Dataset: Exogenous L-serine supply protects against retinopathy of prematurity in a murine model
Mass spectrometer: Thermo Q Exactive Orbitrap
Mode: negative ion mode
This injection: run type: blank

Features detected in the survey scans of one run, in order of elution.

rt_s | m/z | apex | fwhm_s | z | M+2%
8 | 231.005 | 3.3e4 | 11 | - | -
8 | 147.019 | 1.9e4 | 4 | - | -
8 | 239.200 | 1.7e4 | 20 | - | -
9 | 285.270 | 2.7e4 | 55 | - | -
9 | 335.901 | 8.8e3 | 11 | - | -
9 | 312.898 | 8.1e3 | 9 | - | -
9 | 195.938 | 8.0e3 | 10 | - | -
10 | 313.164 | 4.4e4 | 185 | - | -
10 | 327.179 | 3.7e4 | 53 | - | -
10 | 499.149 | 3.5e4 | 39 | - | -
10 | 513.164 | 2.7e4 | 39 | - | -
10 | 208.933 | 2.2e4 | 9 | - | -
10 | 221.030 | 2.0e4 | 14 | - | -
10 | 235.952 | 1.2e4 | 11 | - | -
10 | 396.864 | 1.1e4 | 9 | - | -
10 | 198.990 | 1.1e4 | 9 | - | -
10 | 334.937 | 1.1e4 | 13 | - | -
12 | 233.923 | 1.8e4 | 43 | - | -
12 | 137.026 | 1.5e4 | 47 | - | -
12 | 471.117 | 1.3e4 | 13 | - | -
12 | 117.927 | 1.3e4 | 15 | - | -
12 | 118.992 | 1.1e4 | 11 | - | -
12 | 283.177 | 1.1e4 | 24 | - | -
12 | 212.833 | 1.1e4 | 17 | - | -
12 | 174.961 | 1.0e4 | 11 | - | -
12 | 294.887 | 9.5e3 | 7 | - | -
14 | 207.011 | 1.9e4 | 21 | - | -
14 | 370.867 | 1.1e4 | 17 | - | -
14 | 159.008 | 8.0e3 | 9 | - | -
15 | 155.945 | 3.6e4 | 50 | - | -
15 | 485.133 | 3.1e4 | 18 | - | -
16 | 178.982 | 2.1e4 | 34 | - | -
18 | 76.003 | 2.2e4 | 16 | - | -
18 | 100.656 | 1.3e4 | 18 | - | -
18 | 226.092 | 1.2e4 | 11 | - | -
18 | 115.014 | 1.1e4 | 17 | - | -
18 | 135.970 | 8.9e3 | 13 | - | -
19 | 221.768 | 1.5e4 | 13 | - | -
20 | 107.015 | 2.3e4 | 9 | - | -
20 | 166.097 | 1.2e4 | 16 | - | -
22 | 341.205 | 1.7e4 | 31 | - | -
22 | 174.085 | 1.7e4 | 17 | - | -
22 | 188.065 | 1.3e4 | 23 | - | -
22 | 125.054 | 1.3e4 | 21 | - | -
22 | 265.120 | 1.1e4 | 12 | - | -
23 | 187.072 | 4.3e4 | 11 | - | -
23 | 124.014 | 1.1e4 | 12 | - | -
23 | 182.056 | 1.1e4 | 9 | - | -
23 | 76.981 | 9.6e3 | 15 | - | -
24 | 234.920 | 1.6e4 | 37 | - | -
24 | 195.905 | 1.5e4 | 19 | - | -
24 | 293.890 | 1.5e4 | 19 | - | -
24 | 258.920 | 1.3e4 | 20 | - | -
24 | 73.016 | 1.2e4 | 9 | - | -
24 | 682.994 | 1.1e4 | 8 | - | -
26 | 120.032 | 1.5e4 | 24 | - | -
26 | 145.014 | 1.4e4 | 11 | - | -
26 | 129.031 | 1.3e4 | 11 | - | -
26 | 156.040 | 1.3e4 | 15 | - | -
26 | 154.040 | 1.2e4 | 15 | - | -
28 | 128.966 | 2.9e4 | 84 | - | -
28 | 256.960 | 2.0e4 | 39 | - | -
28 | 150.996 | 1.5e4 | 71 | - | -
28 | 195.087 | 1.2e4 | 19 | - | -
28 | 203.075 | 1.2e4 | 15 | - | -
28 | 93.019 | 1.2e4 | 12 | - | -
28 | 255.158 | 1.1e4 | 50 | - | -
30 | 217.091 | 2.4e4 | 9 | - | -
30 | 135.019 | 2.1e4 | 25 | - | -
30 | 97.003 | 1.9e4 | 36 | - | -
30 | 109.003 | 1.7e4 | 19 | - | -
30 | 132.030 | 1.6e4 | 12 | - | -
30 | 204.051 | 1.4e4 | 17 | - | -
30 | 231.088 | 1.3e4 | 28 | - | -
30 | 232.119 | 1.2e4 | 24 | - | -
30 | 309.152 | 1.1e4 | 13 | - | -
31 | 176.045 | 2.9e4 | 57 | - | -
31 | 178.097 | 2.1e4 | 75 | - | -
31 | 296.126 | 2.0e4 | 30 | - | -
31 | 258.099 | 1.6e4 | 18 | - | -
31 | 281.114 | 1.6e4 | 17 | - | -
31 | 221.103 | 1.4e4 | 19 | - | -
31 | 252.088 | 1.4e4 | 13 | - | -
31 | 171.030 | 1.3e4 | 12 | - | -
31 | 69.901 | 1.3e4 | 19 | - | -
31 | 139.069 | 1.1e4 | 24 | - | -
31 | 238.109 | 1.1e4 | 16 | - | -
32 | 94.003 | 3.5e4 | 46 | - | -
32 | 106.048 | 3.1e4 | 19 | - | -
32 | 139.006 | 1.8e4 | 41 | - | -
32 | 126.018 | 1.7e4 | 21 | - | -
32 | 144.019 | 1.6e4 | 40 | - | -
32 | 248.114 | 1.4e4 | 17 | - | -
32 | 119.039 | 1.4e4 | 35 | - | -
32 | 205.083 | 1.2e4 | 24 | - | -
32 | 269.211 | 1.0e4 | 12 | - | -
32 | 305.126 | 9.8e3 | 12 | - | -
35 | 94.963 | 3.7e4 | 37 | - | -
35 | 336.897 | 3.7e4 | 51 | - | -
35 | 107.933 | 3.4e4 | 31 | - | -
35 | 96.984 | 2.6e4 | 48 | - | -
35 | 194.867 | 2.6e4 | 45 | - | -
35 | 84.469 | 2.3e4 | 21 | - | -
35 | 78.366 | 2.3e4 | 41 | - | -
35 | 221.772 | 2.0e4 | 9 | - | -
35 | 573.914 | 1.9e4 | 13 | - | -
35 | 174.961 | 1.8e4 | 8 | - | -
35 | 88.468 | 1.6e4 | 21 | - | -
35 | 323.168 | 1.4e4 | 11 | - | -
35 | 471.117 | 1.4e4 | 17 | - | -
35 | 157.276 | 1.3e4 | 24 | - | -
35 | 69.874 | 1.1e4 | 9 | - | -
35 | 125.046 | 1.1e4 | 14 | - | -
35 | 165.066 | 9.5e3 | 11 | - | -
36 | 100.656 | 1.6e4 | 43 | - | -
36 | 78.335 | 1.4e4 | 41 | - | -
36 | 279.110 | 1.4e4 | 21 | - | -
36 | 327.190 | 1.3e4 | 5 | - | -
38 | 337.183 | 1.3e4 | 12 | - | -
38 | 221.067 | 1.2e4 | 9 | - | -
38 | 76.957 | 1.1e4 | 41 | - | -
38 | 134.972 | 9.5e3 | 11 | - | -
39 | 109.003 | 1.4e4 | 12 | - | -
39 | 183.030 | 1.3e4 | 25 | - | -
39 | 91.013 | 1.2e4 | 21 | - | -
40 | 254.104 | 1.6e4 | 36 | - | -
40 | 155.045 | 1.5e4 | 31 | - | -
40 | 190.097 | 1.0e4 | 26 | - | -
42 | 139.061 | 3.1e4 | 173 | - | -
42 | 246.099 | 2.7e4 | 14 | - | -
42 | 84.467 | 2.4e4 | 21 | - | -
42 | 78.365 | 2.1e4 | 48 | - | -
42 | 109.060 | 1.8e4 | 37 | - | -
42 | 280.131 | 1.5e4 | 11 | - | -
42 | 156.030 | 1.5e4 | 8 | - | -
42 | 285.110 | 1.3e4 | 10 | - | -
42 | 187.170 | 1.3e4 | 9 | - | -
42 | 162.085 | 1.2e4 | 18 | - | -
42 | 279.599 | 9.6e3 | 10 | - | -
43 | 154.061 | 3.7e4 | 127 | - | -
43 | 221.776 | 1.8e4 | 12 | - | -
43 | 276.099 | 1.6e4 | 26 | - | -
43 | 265.120 | 1.4e4 | 10 | - | -
44 | 83.010 | 2.0e4 | 21 | - | -
44 | 88.467 | 1.7e4 | 44 | - | -
44 | 116.958 | 1.2e4 | 18 | - | -
44 | 233.103 | 1.1e4 | 16 | - | -
45 | 135.944 | 1.2e4 | 35 | - | -
47 | 205.108 | 2.1e4 | 40 | - | -
47 | 216.052 | 1.7e4 | 20 | - | -
47 | 211.081 | 1.4e4 | 9 | - | -
47 | 209.082 | 1.3e4 | 9 | - | -
47 | 308.125 | 1.2e4 | 13 | - | -
47 | 204.077 | 1.2e4 | 9 | - | -
47 | 215.056 | 1.2e4 | 9 | - | -
48 | 207.011 | 1.6e4 | 9 | - | -
48 | 148.087 | 1.5e4 | 40 | - | -
48 | 91.013 | 1.3e4 | 35 | - | -
48 | 162.053 | 9.9e3 | 8 | - | -
49 | 198.041 | 1.0e4 | 7 | - | -
51 | 83.037 | 2.4e4 | 55 | - | -
51 | 153.029 | 2.1e4 | 16 | - | -
51 | 110.071 | 2.1e4 | 101 | - | -
51 | 87.044 | 1.4e4 | 10 | - | -
51 | 72.008 | 1.3e4 | 17 | - | -
51 | 283.130 | 1.1e4 | 16 | - | -
52 | 130.027 | 1.3e4 | 12 | - | -
52 | 82.053 | 1.0e4 | 17 | - | -
53 | 199.081 | 2.5e4 | 78 | - | -
53 | 221.779 | 1.7e4 | 13 | - | -
53 | 119.039 | 1.4e4 | 20 | - | -
55 | 126.066 | 2.6e4 | 73 | - | -
55 | 129.032 | 2.1e4 | 21 | - | -
55 | 227.093 | 2.0e4 | 45 | - | -
55 | 256.119 | 2.0e4 | 29 | - | -
55 | 305.126 | 1.9e4 | 25 | - | -
55 | 130.930 | 1.5e4 | 29 | - | -
55 | 826.455 | 1.3e4 | 7 | - | -
55 | 242.115 | 1.1e4 | 25 | - | -
55 | 194.056 | 9.4e3 | 12 | - | -
56 | 108.044 | 2.4e4 | 55 | - | -
56 | 216.051 | 1.3e4 | 14 | - | -
56 | 573.932 | 1.3e4 | 8 | - | -
56 | 145.019 | 1.3e4 | 20 | - | -
56 | 182.092 | 1.2e4 | 9 | - | -
57 | 149.054 | 3.6e4 | 156 | - | -
57 | 176.093 | 3.2e4 | 45 | - | -
57 | 203.067 | 3.2e4 | 21 | - | -
57 | 253.083 | 3.1e4 | 81 | - | -
57 | 135.038 | 3.0e4 | 37 | - | -
57 | 149.071 | 3.0e4 | 38 | - | -
57 | 83.010 | 2.8e4 | 45 | - | -
57 | 192.077 | 2.6e4 | 78 | - | -
57 | 96.032 | 2.5e4 | 115 | - | -
57 | 279.232 | 2.2e4 | 136 | - | -
57 | 132.030 | 1.9e4 | 29 | - | -
57 | 158.058 | 1.8e4 | 13 | - | -
57 | 185.065 | 1.7e4 | 20 | - | -
57 | 219.099 | 1.6e4 | 34 | - | -
57 | 120.032 | 1.6e4 | 5 | - | -
57 | 132.028 | 1.6e4 | 158 | - | -
57 | 131.008 | 1.3e4 | 24 | - | -
57 | 905.902 | 1.3e4 | 14 | - | -
57 | 254.220 | 1.3e4 | 9 | - | -
57 | 167.035 | 1.0e4 | 7 | - | -
59 | 119.043 | 2.7e4 | 86 | - | -
59 | 93.028 | 2.7e4 | 67 | - | -
59 | 162.041 | 2.2e4 | 41 | - | -
59 | 102.008 | 1.5e4 | 17 | - | -
59 | 125.045 | 1.3e4 | 10 | - | -
59 | 168.040 | 9.9e3 | 12 | - | -
60 | 192.088 | 3.1e4 | 126 | - | -
60 | 132.019 | 2.9e4 | 59 | - | -
60 | 214.092 | 2.4e4 | 84 | - | -
60 | 91.013 | 1.6e4 | 28 | - | -
60 | 233.923 | 1.4e4 | 9 | - | -
60 | 153.077 | 1.4e4 | 26 | - | -
60 | 257.078 | 1.3e4 | 17 | - | -
61 | 78.366 | 2.3e4 | 54 | - | -
61 | 513.164 | 2.1e4 | 13 | - | -
61 | 203.104 | 1.5e4 | 8 | - | -
61 | 341.206 | 1.5e4 | 18 | - | -
64 | 207.011 | 2.1e4 | 16 | - | -
64 | 162.049 | 1.5e4 | 13 | - | -
64 | 256.083 | 1.3e4 | 13 | - | -
65 | 152.082 | 3.1e4 | 54 | - | -
65 | 175.098 | 2.7e4 | 54 | - | -
65 | 125.899 | 2.0e4 | 10 | - | -
65 | 156.030 | 1.7e4 | 25 | - | -
66 | 245.115 | 2.4e4 | 94 | - | -
66 | 83.038 | 2.3e4 | 32 | - | -
66 | 103.029 | 1.8e4 | 131 | - | -
66 | 165.065 | 1.5e4 | 10 | - | -
66 | 256.960 | 1.5e4 | 41 | - | -
66 | 682.988 | 1.2e4 | 9 | - | -
66 | 293.126 | 1.2e4 | 26 | - | -
68 | 170.071 | 4.3e4 | 20 | - | -
68 | 231.099 | 4.3e4 | 81 | - | -
68 | 267.099 | 4.0e4 | 18 | - | -
68 | 269.115 | 3.9e4 | 20 | - | -
68 | 214.109 | 3.8e4 | 35 | - | -
68 | 266.115 | 3.5e4 | 75 | - | -
68 | 217.108 | 3.4e4 | 22 | - | -
68 | 270.110 | 3.3e4 | 43 | - | -
68 | 203.056 | 3.2e4 | 58 | - | -
68 | 282.110 | 3.2e4 | 26 | - | -
68 | 188.082 | 3.2e4 | 68 | - | -
68 | 94.996 | 3.2e4 | 14 | - | -
68 | 141.066 | 2.8e4 | 60 | - | -
68 | 253.120 | 2.7e4 | 37 | - | -
68 | 278.115 | 2.7e4 | 42 | - | -
68 | 249.088 | 2.6e4 | 25 | - | -
68 | 294.110 | 2.6e4 | 57 | - | -
68 | 234.098 | 2.6e4 | 126 | - | -
68 | 239.068 | 2.5e4 | 18 | - | -
68 | 259.094 | 2.5e4 | 39 | - | -
68 | 199.098 | 2.5e4 | 25 | - | -
68 | 190.080 | 2.4e4 | 65 | - | -
68 | 256.094 | 2.4e4 | 20 | - | -
68 | 254.104 | 2.4e4 | 32 | - | -
68 | 108.046 | 2.1e4 | 11 | - | -
68 | 238.109 | 2.1e4 | 25 | - | -
68 | 88.468 | 2.0e4 | 25 | - | -
68 | 265.120 | 2.0e4 | 34 | - | -
68 | 143.047 | 2.0e4 | 22 | - | -
68 | 291.110 | 1.9e4 | 24 | - | -
68 | 204.051 | 1.7e4 | 53 | - | -
68 | 194.092 | 1.6e4 | 30 | - | -
68 | 276.099 | 1.5e4 | 12 | - | -
68 | 244.094 | 1.3e4 | 16 | - | -
68 | 300.120 | 1.1e4 | 14 | - | -
69 | 95.060 | 4.1e4 | 86 | - | -
69 | 240.099 | 3.6e4 | 74 | - | -
69 | 207.087 | 3.3e4 | 61 | - | -
69 | 149.082 | 3.2e4 | 54 | - | -
69 | 151.069 | 3.2e4 | 74 | - | -
69 | 218.067 | 3.2e4 | 57 | - | -
69 | 119.048 | 3.1e4 | 39 | - | -
69 | 178.080 | 2.7e4 | 47 | - | -
69 | 208.061 | 2.7e4 | 8 | - | -
69 | 185.069 | 2.2e4 | 79 | - | -
69 | 221.781 | 2.2e4 | 18 | - | -
69 | 258.099 | 1.8e4 | 37 | - | -
69 | 236.093 | 1.5e4 | 63 | - | -
69 | 92.008 | 1.1e4 | 11 | - | -
70 | 134.046 | 4.1e4 | 83 | - | -
70 | 94.962 | 3.9e4 | 32 | - | -
70 | 179.092 | 3.7e4 | 56 | - | -
70 | 84.044 | 3.5e4 | 43 | - | -
70 | 168.076 | 2.5e4 | 82 | - | -
70 | 84.467 | 2.4e4 | 20 | - | -
70 | 111.038 | 2.2e4 | 49 | - | -
70 | 92.013 | 1.7e4 | 9 | - | -
72 | 85.998 | 2.0e4 | 46 | - | -
72 | 107.060 | 1.9e4 | 120 | - | -
72 | 143.081 | 1.8e4 | 63 | - | -
72 | 462.196 | 1.6e4 | 98 | - | -
72 | 83.043 | 1.6e4 | 34 | - | -
72 | 279.602 | 1.4e4 | 22 | - | -
72 | 118.992 | 1.4e4 | 135 | - | -
72 | 327.190 | 1.1e4 | 13 | - | -
74 | 82.048 | 1.2e4 | 14 | - | -
74 | 277.001 | 1.2e4 | 8 | - | -
76 | 125.071 | 2.8e4 | 61 | - | -
76 | 232.119 | 2.0e4 | 44 | - | -
76 | 121.003 | 1.4e4 | 25 | - | -
77 | 174.041 | 4.4e4 | 60 | - | -
77 | 121.059 | 4.4e4 | 74 | - | -
77 | 177.040 | 4.3e4 | 75 | - | -
77 | 195.066 | 4.3e4 | 7 | - | -
77 | 93.045 | 4.2e4 | 12 | - | -
77 | 257.115 | 4.2e4 | 74 | - | -
77 | 215.067 | 4.1e4 | 24 | - | -
77 | 217.072 | 4.1e4 | 8 | - | -
77 | 158.054 | 4.1e4 | 161 | - | -
77 | 226.083 | 3.9e4 | 19 | - | -
77 | 212.057 | 3.8e4 | 33 | - | -
77 | 162.029 | 3.8e4 | 12 | - | -
77 | 220.083 | 3.8e4 | 86 | - | -
77 | 149.034 | 3.8e4 | 5 | - | -
77 | 120.043 | 3.8e4 | 53 | - | -
77 | 141.019 | 3.7e4 | 20 | - | -
77 | 160.070 | 3.6e4 | 78 | - | -
77 | 190.061 | 3.6e4 | 13 | - | -
77 | 137.071 | 3.5e4 | 146 | - | -
77 | 219.088 | 3.4e4 | 60 | - | -
77 | 123.030 | 3.4e4 | 120 | - | -
77 | 186.041 | 3.1e4 | 35 | - | -
77 | 227.068 | 3.1e4 | 42 | - | -
77 | 167.056 | 3.0e4 | 63 | - | -
77 | 160.087 | 3.0e4 | 22 | - | -
77 | 228.099 | 3.0e4 | 45 | - | -
77 | 235.073 | 3.0e4 | 25 | - | -
77 | 78.366 | 2.9e4 | 13 | - | -
77 | 97.003 | 2.9e4 | 27 | - | -
77 | 244.119 | 2.8e4 | 36 | - | -
77 | 230.067 | 2.8e4 | 73 | - | -
77 | 241.120 | 2.8e4 | 33 | - | -
77 | 185.057 | 2.8e4 | 46 | - | -
77 | 124.058 | 2.7e4 | 33 | - | -
77 | 93.019 | 2.7e4 | 29 | - | -
77 | 144.019 | 2.5e4 | 21 | - | -
77 | 88.467 | 2.4e4 | 21 | - | -
77 | 244.083 | 2.4e4 | 101 | - | -
77 | 153.077 | 2.3e4 | 11 | - | -
77 | 257.078 | 2.3e4 | 16 | - | -
77 | 180.040 | 2.3e4 | 17 | - | -
77 | 109.060 | 2.2e4 | 28 | - | -
77 | 245.078 | 2.2e4 | 34 | - | -
77 | 247.094 | 2.2e4 | 20 | - | -
77 | 219.099 | 2.2e4 | 28 | - | -
77 | 173.057 | 2.1e4 | 18 | - | -
77 | 279.110 | 2.1e4 | 32 | - | -
77 | 105.032 | 2.1e4 | 9 | - | -
77 | 153.029 | 2.0e4 | 32 | - | -
77 | 69.900 | 2.0e4 | 50 | - | -
77 | 273.110 | 2.0e4 | 71 | - | -
77 | 100.657 | 1.9e4 | 17 | - | -
77 | 162.053 | 1.8e4 | 12 | - | -
77 | 195.087 | 1.8e4 | 39 | - | -
77 | 573.927 | 1.8e4 | 8 | - | -
77 | 115.549 | 1.8e4 | 138 | - | -
77 | 254.079 | 1.7e4 | 17 | - | -
77 | 221.784 | 1.7e4 | 11 | - | -
77 | 221.103 | 1.6e4 | 37 | - | -
77 | 132.083 | 1.5e4 | 103 | - | -
77 | 187.171 | 1.3e4 | 24 | - | -
77 | 171.030 | 1.2e4 | 7 | - | -
77 | 100.984 | 1.2e4 | 14 | - | -
78 | 264.099 | 3.4e4 | 49 | - | -
78 | 341.195 | 2.6e4 | 58 | - | -
78 | 181.072 | 2.6e4 | 56 | - | -
78 | 96.019 | 2.1e4 | 20 | - | -
78 | 353.868 | 1.6e4 | 190 | - | -
78 | 78.335 | 1.3e4 | 125 | - | -
80 | 125.899 | 3.9e4 | 12 | - | -
80 | 69.901 | 2.6e4 | 9 | - | -
80 | 99.055 | 2.4e4 | 14 | - | -
80 | 157.275 | 2.2e4 | 66 | - | -
80 | 167.035 | 1.9e4 | 18 | - | -
80 | 271.094 | 1.7e4 | 30 | - | -
80 | 109.003 | 1.5e4 | 24 | - | -
80 | 629.098 | 1.5e4 | 15 | - | -
80 | 158.058 | 1.4e4 | 30 | - | -
80 | 69.874 | 1.3e4 | 19 | - | -
81 | 191.075 | 2.5e4 | 57 | - | -
81 | 183.030 | 1.5e4 | 23 | - | -
82 | 85.039 | 1.9e4 | 70 | - | -
82 | 233.983 | 1.2e4 | 32 | - | -
82 | 139.006 | 1.1e4 | 19 | - | -
84 | 143.081 | 1.6e4 | 56 | - | -
85 | 238.084 | 3.2e4 | 33 | - | -
85 | 226.109 | 3.0e4 | 15 | - | -
85 | 268.094 | 2.8e4 | 41 | - | -
85 | 209.057 | 1.8e4 | 31 | - | -
85 | 573.900 | 1.7e4 | 10 | - | -
85 | 205.083 | 1.4e4 | 29 | - | -
85 | 213.096 | 1.4e4 | 44 | - | -
85 | 231.087 | 1.4e4 | 15 | - | -
85 | 205.091 | 1.4e4 | 14 | - | -
